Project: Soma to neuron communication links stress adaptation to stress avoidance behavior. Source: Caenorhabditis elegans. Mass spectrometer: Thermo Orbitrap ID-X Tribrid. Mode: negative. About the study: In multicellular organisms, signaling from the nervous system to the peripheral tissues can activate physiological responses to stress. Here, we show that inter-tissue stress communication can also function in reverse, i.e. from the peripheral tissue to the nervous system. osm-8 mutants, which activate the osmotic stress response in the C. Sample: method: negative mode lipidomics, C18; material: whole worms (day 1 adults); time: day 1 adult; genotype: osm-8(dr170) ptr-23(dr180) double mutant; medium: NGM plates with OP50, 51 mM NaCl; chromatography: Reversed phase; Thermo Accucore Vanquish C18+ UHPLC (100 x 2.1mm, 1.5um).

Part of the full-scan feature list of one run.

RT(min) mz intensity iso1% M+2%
3.58 391.1794 3.5e5 - -
3.58 487.3272 2.6e5 - -
3.58 730.4292 1.9e5 - -
3.58 395.3162 1.7e5 - -
3.58 413.3268 1.7e5 - -
3.58 453.3580 1.5e5 - -
3.58 381.3005 1.2e5 - -
3.58 525.3792 1.2e5 - -
3.58 961.5469 1.1e5 89 -
3.58 590.3458 8.7e4 - -
3.58 411.2019 8.4e4 - -
3.58 569.4419 8.3e4 - -
3.58 862.4705 8.0e4 - -
3.58 632.3562 7.8e4 - -
3.58 429.2852 6.0e4 - -
3.61 625.4228 4.0e5 - -
3.61 441.1071 2.4e5 - -
3.61 706.4295 2.3e5 47 -
3.61 511.3999 2.1e5 - -
3.61 648.3879 2.0e5 - -
3.61 722.4241 1.9e5 - -
3.61 437.3631 1.9e5 - -
3.61 660.3871 1.9e5 - -
3.61 353.2692 1.8e5 - -
3.61 950.5365 1.5e5 47 -
3.61 367.3213 1.4e5 - -
3.61 372.2751 1.4e5 - -
3.61 385.2954 1.4e5 - -
3.61 539.4312 1.3e5 - -
3.61 483.3323 1.3e5 - -
3.61 932.5275 1.3e5 - -
3.61 509.3842 1.2e5 - -
3.61 325.2017 1.2e5 - -
3.61 846.4755 1.2e5 - -
3.61 343.2485 1.1e5 - -
3.61 539.3947 1.0e5 - -
3.61 385.2591 1.0e5 - -
3.61 625.4681 9.7e4 - -
3.61 541.4105 9.6e4 - -
3.61 456.3771 9.2e4 - -
3.61 467.3373 9.2e4 - -
3.61 485.3476 9.1e4 - -
3.61 908.5284 8.8e4 - -
3.61 273.1706 8.5e4 - -
3.61 439.3058 7.4e4 - -
3.61 453.3216 7.2e4 - -
3.61 323.2589 6.6e4 - -
3.61 371.1340 6.4e4 - -
3.61 499.3636 6.3e4 - -
3.61 353.1600 6.1e4 - -
3.61 390.1844 5.9e4 - -
3.61 555.4625 5.9e4 - -
3.61 545.2597 5.3e4 - -
3.63 301.2317 3.7e5 - -
3.63 530.1972 3.4e5 - -
3.63 353.3056 2.3e5 - -
3.63 445.2955 2.3e5 - -
3.63 285.2069 2.1e5 - -
3.63 355.2849 2.0e5 - -
3.63 411.3110 1.9e5 - -
3.63 325.1655 1.6e5 - -
3.63 497.3843 1.5e5 - -
3.63 371.2799 1.4e5 - -
3.63 461.2751 1.4e5 - -
3.63 483.3685 1.4e5 - -
3.63 944.5488 1.3e5 55 -
3.63 527.3948 1.3e5 - -
3.63 602.3458 1.3e5 - -
3.63 652.3826 1.2e5 - -
3.63 455.3374 1.2e5 - -
3.63 441.2850 1.1e5 - -
3.63 423.3475 1.1e5 - -
3.63 609.4729 1.0e5 - -
3.63 495.3686 1.0e5 - -
3.63 341.3057 1.0e5 - -
3.63 523.4000 9.8e4 - -
3.63 946.5281 9.7e4 - -
3.63 581.4418 9.6e4 - -
3.63 924.5225 9.5e4 - -
3.63 451.3423 9.3e4 - -
3.63 309.1703 9.0e4 - -
3.63 471.3322 8.6e4 - -
3.63 425.2903 8.1e4 - -
3.63 383.2075 8.1e4 - -
3.63 453.3944 7.8e4 - -
3.63 541.3739 7.3e4 - -
3.63 497.3480 7.2e4 - -
3.63 318.1637 6.6e4 - -
3.66 344.2801 3.6e5 - -
3.66 327.2538 3.3e5 36 -
3.66 311.2589 2.8e5 - -
3.66 409.3318 2.2e5 - -
3.66 397.3317 1.9e5 - -
3.66 469.3530 1.9e5 - -
3.66 427.3423 1.8e5 - -
3.66 952.5529 1.5e5 - -
3.66 553.4105 1.3e5 - -
3.66 441.3580 1.2e5 - -
3.66 399.3111 1.2e5 - -
3.66 731.4328 1.0e5 - -
3.66 346.2594 9.6e4 - -
3.66 550.3146 9.1e4 - -
3.66 393.2126 8.7e4 - -
3.66 513.3791 8.5e4 - -
3.66 471.3685 8.1e4 - -
3.66 481.3529 7.6e4 - -
3.66 878.4651 7.1e4 - -
3.66 341.1234 6.1e4 - -
3.66 900.5230 6.0e4 - -
3.68 425.3267 2.1e5 - -
3.68 748.4393 2.1e5 - -
3.68 564.3438 1.9e5 - -
3.68 620.3564 1.1e5 - -
3.68 927.5418 9.1e4 - -
3.68 888.5229 8.5e4 - -
3.71 413.2903 3.7e5 33 -
3.71 467.3737 2.6e5 41 -
3.71 738.4555 2.1e5 42 -
3.71 405.2218 2.0e5 - -
3.71 604.3613 1.8e5 - -
3.71 720.4449 1.8e5 - -
3.71 397.2954 1.1e5 - -
3.71 551.4312 1.1e5 - -
3.71 671.2672 1.0e5 - -
3.71 555.4263 9.6e4 - -
3.71 433.1716 8.9e4 - -
3.71 513.4155 7.6e4 - -
3.71 870.5121 6.6e4 - -
3.73 681.2955 3.6e5 31 -
3.73 744.4450 2.9e5 - -
3.73 455.3737 2.2e5 - -
3.73 383.3161 2.0e5 - -
3.73 517.3377 2.0e5 - -
3.73 439.3787 1.9e5 - -
3.73 325.2746 1.6e5 - -
3.73 757.3267 1.6e5 - -
3.73 491.3373 1.6e5 - -
3.73 739.0184 1.6e5 - -
3.73 367.2849 1.5e5 - -
3.73 474.2857 1.4e5 - -
3.73 441.3216 1.4e5 - -
3.73 525.4156 1.4e5 44 -
3.73 960.5439 1.4e5 - -
3.73 891.5286 1.3e5 - -
3.73 948.5206 1.2e5 - -
3.73 431.3162 1.2e5 - -
3.73 511.3636 8.7e4 - -
3.73 513.3425 7.2e4 - -
3.73 828.4655 6.9e4 - -
3.73 569.4054 6.7e4 - -
3.73 463.2546 6.6e4 - -
3.73 537.4155 6.3e4 - -
3.73 257.2119 6.2e4 - -
3.73 415.3061 6.2e4 - -
3.73 398.3352 5.7e4 - -
3.73 371.3160 4.6e4 - -
3.76 411.3475 4.0e5 27 -
3.76 795.2726 3.5e5 38 -
3.76 913.5134 2.6e5 - -
3.76 299.0262 2.5e5 - -
3.76 469.3893 2.0e5 - -
3.76 926.5384 1.5e5 - -
3.76 495.4050 1.4e5 - -
3.76 481.3893 1.2e5 - -
3.76 553.4470 1.1e5 - -
3.76 439.3424 1.1e5 - -
3.76 493.3893 1.1e5 - -
3.76 830.4814 1.1e5 - -
3.76 935.5472 9.8e4 - -
3.76 527.4312 9.7e4 - -
3.76 816.4659 9.4e4 - -
3.76 485.3842 8.8e4 - -
3.76 876.5025 8.1e4 - -
3.76 337.2745 7.0e4 - -
3.76 756.4447 6.9e4 - -
3.76 297.2070 6.8e4 - -
3.76 597.4367 6.6e4 - -
3.76 457.3167 6.6e4 - -
3.76 543.3533 6.1e4 - -
3.76 457.2076 6.0e4 - -
3.76 487.2179 5.5e4 - -
3.76 641.4625 5.4e4 - -
3.76 339.1809 5.0e4 - -
3.76 465.3579 4.9e4 - -
3.76 301.0927 4.8e4 - -
3.78 359.2199 3.3e5 - -
3.78 583.4575 1.1e5 - -
3.78 934.5429 8.3e4 - -
3.78 272.1218 6.6e4 - -
3.78 520.3400 6.0e4 - -
3.78 575.3067 5.5e4 - -
3.81 590.3460 1.1e5 - -
3.81 483.4050 1.1e5 - -
3.81 623.4526 6.8e4 - -
3.83 642.3769 1.3e5 - -
3.83 414.3584 1.3e5 - -
3.83 606.3409 7.7e4 - -
3.83 896.5284 6.8e4 - -
3.83 639.4838 6.3e4 - -
3.83 531.2445 4.7e4 - -
3.86 692.4136 3.8e5 37 -
3.86 427.3060 2.1e5 - -
3.86 770.4602 8.4e4 - -
3.86 788.4710 6.7e4 - -
3.86 427.1968 4.9e4 - -
3.86 954.5687 4.8e4 - -
3.89 575.3459 2.1e5 - -
3.89 341.1966 1.3e5 - -
3.89 309.2045 1.2e5 - -
3.89 592.3619 1.1e5 - -
3.89 718.4291 9.8e4 - -
3.89 277.1807 6.2e4 - -
3.89 800.4707 5.9e4 - -
3.89 311.1134 4.6e4 - -
3.91 501.1286 1.7e5 27 -
3.91 358.2959 1.5e5 - -
3.91 860.4908 1.4e5 45 -
3.91 445.2955 1.3e5 - -
3.91 520.3038 8.8e4 - -
3.91 892.4813 7.4e4 - -
3.91 894.5492 5.9e4 - -
3.91 295.1185 5.5e4 - -
3.94 439.3060 3.2e5 28 -
3.94 910.5436 1.6e5 54 -
3.94 481.4257 1.4e5 32 -
3.94 842.4811 1.3e5 56 -
3.94 567.4262 9.4e4 - -
3.94 886.5436 8.2e4 - -
3.94 465.3945 7.7e4 - -
3.94 527.3584 7.1e4 - -
3.94 623.4886 6.6e4 - -
3.94 439.1824 6.4e4 - -
3.94 310.2021 6.0e4 - -
3.94 597.4733 5.7e4 - -
3.94 499.3272 5.2e4 - -
3.96 509.4207 1.8e5 37 -
3.96 451.3788 1.6e5 - -
3.96 914.5390 1.4e5 - -
3.96 327.2902 1.2e5 - -
3.96 587.3455 1.1e5 - -
3.96 616.3613 1.1e5 - -
3.96 974.5590 7.4e4 - -
3.96 627.4836 6.4e4 - -
3.96 521.2596 5.7e4 - -
3.96 597.4366 5.6e4 - -
3.96 383.1707 5.1e4 - -
3.96 649.1116 4.5e4 - -
3.99 491.3373 2.9e5 - -
3.99 313.0783 2.0e5 - -
3.99 395.3526 1.5e5 - -
3.99 674.4030 9.2e4 - -
3.99 916.5549 8.6e4 - -
3.99 876.4852 7.0e4 - -
3.99 523.4363 6.3e4 - -
3.99 469.3165 6.1e4 - -
3.99 555.4625 5.9e4 - -
3.99 509.2600 5.2e4 - -
4.01 461.3115 3.8e5 22 -
4.01 463.3272 3.5e5 - -
4.01 506.3246 2.5e5 - -
4.01 384.3115 2.4e5 - -
4.01 335.2202 1.6e5 - -
4.01 630.3771 1.3e5 - -
4.01 890.5395 1.2e5 - -
4.01 641.0900 8.7e4 - -
4.01 418.2158 6.1e4 - -
4.01 842.5177 6.1e4 - -
4.01 429.1761 6.0e4 - -
4.04 450.2985 3.9e5 - -
4.04 425.3631 1.3e5 - -
4.04 680.4124 1.1e5 - -
4.04 303.2419 9.1e4 - -
4.04 561.0952 8.5e4 - -
4.04 772.4757 8.5e4 - -
4.04 525.4520 6.7e4 - -
4.04 862.5060 6.7e4 - -
4.04 583.1887 6.5e4 - -
4.04 441.2124 6.0e4 - -
4.04 501.2337 5.6e4 - -
4.04 495.4413 5.5e4 - -
4.06 435.1510 2.3e5 - -
4.06 844.4967 1.5e5 44 -
4.06 814.4862 1.2e5 - -
4.06 784.4760 1.0e5 - -
4.06 872.5284 9.1e4 50 -
4.06 457.3166 6.3e4 - -
4.06 931.5722 5.8e4 - -
4.06 305.1240 5.6e4 - -
4.06 393.2124 5.5e4 - -
4.06 273.1705 5.4e4 - -
4.06 958.5635 5.3e4 - -
4.06 507.2444 5.0e4 - -
4.06 517.2285 4.7e4 - -
4.09 433.3164 2.0e5 - -
4.09 666.3981 1.9e5 - -
4.09 359.1530 1.6e5 - -
4.09 679.4240 1.4e5 - -
4.09 417.3004 1.1e5 - -
4.09 541.3740 9.4e4 - -
4.09 902.5389 8.9e4 - -
4.09 303.2180 7.7e4 - -
4.09 532.2128 6.8e4 - -
4.09 443.3008 5.4e4 - -
4.09 535.3116 5.2e4 - -
4.09 515.3220 4.5e4 - -
4.11 429.3215 2.7e5 - -
4.11 452.3142 2.3e5 - -
4.11 477.3218 2.0e5 - -
4.11 313.2746 1.8e5 - -
4.11 634.3718 7.9e4 - -
4.11 475.3272 7.6e4 - -
4.11 587.1473 6.7e4 - -
4.11 581.4785 6.0e4 - -
4.11 874.5435 5.9e4 - -
4.11 840.5015 5.5e4 - -
4.11 878.5169 5.3e4 - -
4.11 471.3322 4.7e4 - -
4.14 758.4601 1.5e5 43 -
4.14 930.5688 1.2e5 - -
4.14 457.2956 1.0e5 - -
4.14 559.3505 1.0e5 - -
4.14 578.3458 9.3e4 - -
4.14 734.4604 9.1e4 - -
4.14 752.4705 8.5e4 - -
4.16 900.5364 8.1e4 67 -
4.16 786.4913 7.7e4 - -
4.16 569.3691 6.0e4 - -
4.16 575.3069 5.4e4 - -
4.16 656.3924 5.1e4 - -
4.16 429.3005 4.9e4 - -
4.19 569.1366 2.1e5 32 27
4.19 545.3688 1.1e5 - -
4.19 323.2201 8.8e4 - -
4.19 904.5544 8.1e4 - -
4.21 279.2410 1.2e5 - -
4.21 808.4757 7.8e4 - -
4.21 485.2749 5.3e4 - -
4.21 421.2439 5.2e4 - -
4.21 425.2902 4.5e4 - -
4.24 325.1292 6.7e4 - -
4.24 346.1585 5.8e4 - -
4.24 537.4520 5.8e4 - -
4.24 625.4679 5.5e4 - -
4.24 481.2289 5.1e4 - -
4.24 760.4761 4.9e4 - -
4.24 551.2704 4.6e4 - -
4.26 609.5096 2.2e5 - -
4.26 618.3770 1.2e5 - -
4.26 447.1869 8.0e4 - -
4.26 597.4729 6.5e4 - -
4.26 427.1969 6.2e4 - -
4.26 918.5695 5.4e4 - -
4.26 529.2649 5.3e4 - -
4.26 330.1637 5.1e4 - -
4.26 435.1868 5.0e4 - -
4.26 302.1688 4.5e4 - -
4.29 465.1981 2.8e5 - -
4.29 293.0699 2.5e5 - -
4.29 585.5096 2.1e5 - -
4.29 398.2332 1.9e5 - -
4.29 604.3612 1.6e5 - -
4.29 355.3213 1.1e5 - -
4.29 802.4864 7.5e4 - -
4.29 390.3122 6.5e4 - -
4.29 341.1235 5.6e4 - -
4.29 857.5359 4.7e4 - -
4.29 505.2286 4.7e4 - -
4.29 487.2909 4.5e4 - -
4.29 563.2703 4.4e4 - -
4.32 888.5591 9.4e4 44 -
4.32 706.4292 9.4e4 - -
4.32 816.5026 7.9e4 - -
4.32 255.2394 6.0e4 - -
4.32 900.5610 5.7e4 - -
4.34 892.5323 1.5e5 69 -
4.34 854.5176 9.3e4 61 -
4.34 650.4033 8.2e4 - -
4.34 915.5423 6.8e4 - -
4.34 905.5575 4.5e4 - -
4.37 473.2830 3.3e5 34 -
4.37 507.3324 2.7e5 - -
4.37 421.3438 1.7e5 - -
4.37 606.3775 1.5e5 - -
4.37 898.5438 9.4e4 - -
4.37 409.3682 9.3e4 - -
4.37 369.1551 6.3e4 - -
4.39 695.3116 1.5e5 - -
4.39 584.2204 8.8e4 - -
4.39 507.2806 4.5e4 - -
4.42 359.1533 4.0e5 - -
4.42 563.2351 6.2e4 - -
4.44 919.5517 1.6e5 - -
4.44 459.2423 1.2e5 - -
4.44 667.2826 8.9e4 - -
4.44 295.1186 5.4e4 - -
4.44 261.1706 5.0e4 - -
4.47 894.5490 3.0e5 77 -
4.47 880.5334 7.7e4 - -
4.47 846.5123 6.3e4 - -
4.47 258.1062 5.3e4 - -
